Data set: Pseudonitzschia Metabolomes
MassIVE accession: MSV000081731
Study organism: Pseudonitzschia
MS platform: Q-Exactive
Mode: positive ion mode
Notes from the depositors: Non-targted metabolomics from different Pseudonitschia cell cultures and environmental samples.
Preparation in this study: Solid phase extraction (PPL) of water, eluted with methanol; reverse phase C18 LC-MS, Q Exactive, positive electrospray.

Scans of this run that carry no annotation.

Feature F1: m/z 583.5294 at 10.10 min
mid (10-30%): 121.101 81.070 149.133 83.086 163.148 109.101 85.101 153.128
high (30-70%): 247.242 283.262 95.086 97.101 135.117
top (70-100%): 265.252

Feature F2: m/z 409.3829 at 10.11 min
mid (10-30%): 163.148 133.101 203.179 191.179
high (30-70%): 81.070 137.133 123.117 135.117 121.101 149.132 107.086
top (70-100%): 95.086 409.384 109.101

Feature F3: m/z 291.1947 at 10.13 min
low (0-10%): 161.060 85.101 105.033 233.153 95.049 273.184 107.086
mid (10-30%): 79.054
high (30-70%): 291.195
top (70-100%): 123.044 249.185

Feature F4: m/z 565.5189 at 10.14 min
mid (10-30%): 83.086 97.101 529.498 149.133 121.101 109.101 283.263 111.117 85.101
high (30-70%): 247.242 95.086 135.117 81.070
top (70-100%): 265.253

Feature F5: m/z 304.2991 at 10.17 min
low (0-10%): 80.050
mid (10-30%): 212.237
high (30-70%): 91.054
top (70-100%): 304.299

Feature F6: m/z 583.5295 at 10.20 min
mid (10-30%): 81.070 149.133 83.086 109.101 85.101 163.148 121.101 139.112
high (30-70%): 247.242 283.263 97.101 135.117 95.086
top (70-100%): 265.252

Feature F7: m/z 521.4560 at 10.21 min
low (0-10%): 447.347 137.132
mid (10-30%): 109.101 83.086 97.101 121.101 135.117 123.117 85.101 93.070 107.086
high (30-70%): 95.086 81.070
top (70-100%): 521.457

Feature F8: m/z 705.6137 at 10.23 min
low (0-10%): 184.073 406.331 387.338 291.268 95.086 687.605 133.097 81.070 109.101
mid (10-30%): 405.348 705.616 423.358 116.071
top (70-100%): 115.087

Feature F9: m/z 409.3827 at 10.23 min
mid (10-30%): 203.180 163.148 161.133 191.180
high (30-70%): 409.383 121.101 137.133 123.117 149.133 135.117 107.086
top (70-100%): 95.086 109.101 81.070

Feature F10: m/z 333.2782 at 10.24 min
low (0-10%): 105.033 95.086 109.101 85.101 95.049 81.070 123.117 107.086 135.117 85.065
high (30-70%): 79.054
top (70-100%): 123.044

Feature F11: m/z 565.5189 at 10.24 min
mid (10-30%): 97.101 149.133 283.263 529.498 121.101 109.101 85.101 299.164
high (30-70%): 247.242 95.086 81.070 135.117 83.086
top (70-100%): 265.252

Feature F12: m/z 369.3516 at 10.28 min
mid (10-30%): 175.149 149.133 123.117 121.101 324.327 105.070 107.086
high (30-70%): 95.086 161.133 109.101 135.117 81.070
top (70-100%): 369.351 147.117
